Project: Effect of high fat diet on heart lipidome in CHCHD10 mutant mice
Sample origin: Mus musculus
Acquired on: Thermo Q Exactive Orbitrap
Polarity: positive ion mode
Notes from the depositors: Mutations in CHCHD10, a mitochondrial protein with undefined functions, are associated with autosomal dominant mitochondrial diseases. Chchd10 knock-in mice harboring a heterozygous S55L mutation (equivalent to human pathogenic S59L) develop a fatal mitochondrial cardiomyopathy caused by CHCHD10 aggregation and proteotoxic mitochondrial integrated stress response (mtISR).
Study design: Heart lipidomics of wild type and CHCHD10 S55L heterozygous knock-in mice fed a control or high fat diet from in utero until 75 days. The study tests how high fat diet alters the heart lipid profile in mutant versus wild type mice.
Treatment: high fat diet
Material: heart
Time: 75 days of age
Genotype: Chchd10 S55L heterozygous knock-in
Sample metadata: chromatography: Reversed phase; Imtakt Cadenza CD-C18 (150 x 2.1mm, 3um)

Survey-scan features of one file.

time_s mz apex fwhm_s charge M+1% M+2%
1375 664.6597 3.2e6 11 1 53 11
1375 646.6485 2.3e6 8 1 47 10
1375 684.6128 1.8e6 12 1 57 -
1375 696.6855 1.3e6 12 1 55 17
1375 892.7174 1.2e6 8 1 78 25
1375 726.6961 4.1e5 12 1 65 -
1375 855.7026 2.9e5 5 - - -
1376 710.6287 1.7e6 9 1 57 17
1376 713.6435 5.3e5 7 - - -
1376 751.5606 3.9e5 21 - - -
1376 853.5172 3.1e5 9 - - -
1376 785.5884 3.1e5 9 - - -
1376 709.6509 3.0e5 7 - - -
1376 795.5704 2.9e5 7 - - -
1377 1068.3481 4.3e6 7 1 107 102
1377 736.6439 3.3e6 8 1 53 16
1377 782.6436 9.6e5 7 1 68 -
1377 1004.8037 7.8e5 8 - - -
1377 662.9464 7.7e5 71 - - -
1377 616.5368 6.0e5 8 1 20 -
1377 730.6692 5.4e5 6 1 44 -
1377 1030.8186 5.0e5 13 - - -
1377 908.7895 4.4e5 19 - - -
1377 632.5286 4.0e5 8 - - -
1377 622.6489 3.7e5 5 - - -
1377 661.9507 3.5e5 20 - - -
1377 866.7781 3.3e5 9 - - -
1377 584.5608 3.2e5 5 - - -
1378 762.6600 2.7e6 20 1 54 14
1378 810.7174 1.8e6 9 1 68 -
1378 687.6270 8.7e5 7 - - -
1378 549.4873 6.5e5 7 - - -
1378 744.5537 4.9e5 19 - - -
1378 838.6925 4.6e5 7 - - -
1378 969.8362 3.1e5 5 - - -
1378 784.7008 2.9e5 6 - - -
1378 664.9438 2.9e5 36 - - -
1379 836.7311 3.4e6 15 1 56 -
1379 811.6017 1.1e6 41 - - -
1379 918.8100 9.3e5 9 - - -
1379 892.7941 8.3e5 11 1 66 -
1379 1188.7525 7.4e5 5 - - -
1379 559.5081 5.5e5 6 - - -
1379 938.7785 4.7e5 9 - - -
1381 809.4904 2.5e6 7 - - -
1381 576.5064 1.8e6 25 - - -
1381 722.6636 1.7e6 6 1 44 -
1381 578.5220 9.2e5 5 - - -
1382 353.3198 1.2e6 8 - - -
1383 1142.3666 2.9e6 6 1 107 105
1383 617.4556 2.8e6 8 - - -
1383 477.4453 2.7e6 8 1 41 -
1383 728.5690 2.0e6 6 - - -
1383 409.3824 2.0e6 7 1 25 -
1383 696.6493 1.9e6 9 - - -
1383 611.5546 1.9e6 8 - - -
1383 657.4870 1.8e6 8 - - -
1383 381.2416 1.7e6 5 - - -
1383 453.2994 1.7e6 8 - - -
1383 865.7060 1.5e6 7 - - -
1383 413.2680 1.2e6 9 - - -
1383 259.2416 1.2e6 8 - - -
1383 381.3510 1.2e6 9 - - -
1383 531.4926 1.2e6 4 - - -
1383 263.1274 1.1e6 11 - - -
1383 435.3979 5.1e5 11 - - -
1383 333.2054 5.0e5 9 - - -
1383 383.3667 4.0e5 9 - - -
1383 526.4310 3.2e5 13 - - -
1384 777.6169 5.9e6 8 1 55 20
1384 763.6009 5.1e6 9 1 52 23
1384 739.5660 4.7e6 8 1 57 13
1384 699.5344 4.7e6 8 1 41 -
1384 507.3466 4.3e6 8 1 37 -
1384 833.5837 4.2e6 8 1 66 -
1384 599.5531 4.1e6 8 1 44 -
1384 331.1899 3.3e6 8 - - -
1384 575.4087 3.3e6 8 - - -
1384 685.5187 3.3e6 9 1 38 -
1384 838.6679 3.2e6 9 - - -
1384 796.5542 3.2e6 8 - - -
1384 327.3042 3.2e6 8 1 17 -
1384 589.4249 3.1e6 7 1 35 -
1384 481.3307 2.9e6 7 1 37 -
1384 796.7079 2.7e6 7 - - -
1384 549.3938 2.5e6 8 1 52 -
1384 631.4717 2.5e6 9 1 58 -
1384 521.3621 2.4e6 6 1 50 -
1384 341.3198 2.2e6 7 1 15 -
1384 576.4125 2.1e6 6 - - -
1384 439.2839 2.1e6 7 - - -
1384 319.1901 2.1e6 7 - - -
1384 563.4093 2.0e6 8 1 32 -
1384 796.5693 2.0e6 6 - - -
1384 823.6572 1.7e6 8 - - -
1384 463.4291 1.7e6 9 - - -
1384 781.6118 1.6e6 6 1 41 -
1384 465.4450 1.5e6 9 1 26 -
1384 585.5390 1.5e6 6 1 31 -
1384 469.3309 1.5e6 6 - - -
1384 271.2415 1.2e6 6 - - -
1384 796.7311 1.2e6 8 - - -
1384 532.4109 1.2e6 68 - - -
1384 273.2571 1.1e6 6 - - -
1384 643.4715 1.1e6 7 - - -
1384 367.3355 1.1e6 7 - - -
1384 388.2557 1.1e6 6 - - -
1384 355.3356 1.1e6 7 - - -
1384 950.7338 1.0e6 6 - - -
1384 475.4292 6.7e5 8 - - -
1384 401.2685 4.9e5 8 - - -
1384 914.7261 4.1e5 12 - - -
1385 373.2367 3.8e6 8 1 26 -
1385 841.6834 3.4e6 12 - - -
1385 888.7652 3.3e6 13 1 61 -
1385 545.5077 3.1e6 8 1 51 -
1385 727.5661 2.6e6 8 - - -
1385 387.2524 2.5e6 9 - - -
1385 630.5528 2.5e6 18 - - -
1385 395.3667 2.1e6 9 1 21 -
1385 427.2841 2.0e6 8 - - -
1385 495.3462 1.5e6 9 - - -
1385 824.6610 1.5e6 6 - - -
1385 313.2884 8.9e5 8 - - -
1385 939.7850 5.4e5 9 - - -
1385 543.4924 5.4e5 7 - - -
1385 299.2730 5.2e5 9 - - -
1385 355.2263 4.9e5 8 - - -
1385 423.2888 4.6e5 9 - - -
1385 527.3719 3.5e5 9 - - -
1387 914.7795 2.6e6 12 1 61 -
1387 615.5340 1.4e6 21 - - -
1387 440.2873 1.1e6 7 - - -
1387 731.5748 1.1e6 8 - - -
1387 618.4591 9.6e5 12 - - -
1387 725.5479 8.9e5 9 - - -
1387 345.2057 8.2e5 6 - - -
1387 537.3925 7.3e5 8 - - -
1387 385.2368 4.9e5 7 - - -
1387 325.2883 4.7e5 11 - - -
1387 421.3820 4.4e5 9 - - -
1387 414.2717 3.8e5 7 - - -
1388 862.7475 3.7e6 14 1 54 -
1388 285.2575 4.1e5 11 - - -
1388 832.6995 3.8e5 7 - - -
1389 678.6762 9.0e5 7 - - -
1389 826.6694 8.1e5 14 - - -
1389 618.5131 7.3e5 25 - - -
1389 758.5680 7.2e5 27 - - -
1389 744.5532 6.3e5 4 - - -
1389 619.6009 5.5e5 11 - - -
1390 1056.8338 2.9e6 9 1 60 -
1390 938.7792 8.0e5 6 - - -
1390 593.5867 6.8e5 5 - - -
1390 966.7529 6.7e5 8 - - -
1390 637.6118 6.5e5 9 - - -
1390 722.6635 5.3e5 6 - - -
1390 651.5343 5.2e5 17 - - -
1390 630.6178 4.6e5 9 - - -
1390 689.6428 4.1e5 8 - - -
1391 788.6749 2.9e6 14 1 53 -
1391 1187.7506 6.6e5 11 1 83 87
1391 1186.9938 5.5e5 8 1 66 -
1391 750.6602 5.3e5 8 - - -
1391 383.3303 5.1e5 11 - - -
1391 665.4601 3.9e5 19 - - -
1391 654.6386 3.9e5 7 - - -
1391 680.4794 3.5e5 26 - - -
1391 995.8220 3.4e5 6 2 93 -
1391 1070.3468 3.3e5 11 - - -
1391 473.3988 3.3e5 24 - - -
1392 864.7056 1.5e6 11 - - -
1392 890.7240 1.1e6 15 1 54 -
1392 760.5847 8.6e5 25 - - -
1392 838.6936 6.5e5 7 - - -
1392 631.5617 5.6e5 24 - - -
1392 784.5841 5.0e5 23 - - -
1392 782.5701 4.6e5 24 - - -
1392 587.5396 4.4e5 16 - - -
1392 684.6496 4.3e5 10 - - -
1392 642.6030 4.3e5 24 - - -
1392 793.5564 3.7e5 22 - - -
1392 964.7947 3.5e5 7 - - -
1392 565.5662 2.7e5 18 - - -
1394 575.5029 3.9e6 35 - - -
1394 842.7083 2.7e6 12 1 51 -
1394 640.5877 5.0e5 15 - - -
1394 607.5659 4.6e5 18 1 48 -
1394 710.6653 4.6e5 9 - - -
1394 732.7221 4.2e5 8 - - -
1394 635.5422 3.9e5 18 - - -
1394 754.7277 3.8e5 7 - - -
1394 824.7323 3.4e5 14 1 66 -
1394 846.2905 3.4e5 14 - - -
1394 921.8281 3.3e5 14 1 65 -
1394 710.7011 3.3e5 7 - - -
1394 1190.7634 3.2e5 11 - - -
1394 1068.3488 3.1e5 12 - - -
1394 994.3279 2.9e5 17 - - -
1395 1032.8346 3.9e6 10 1 72 -
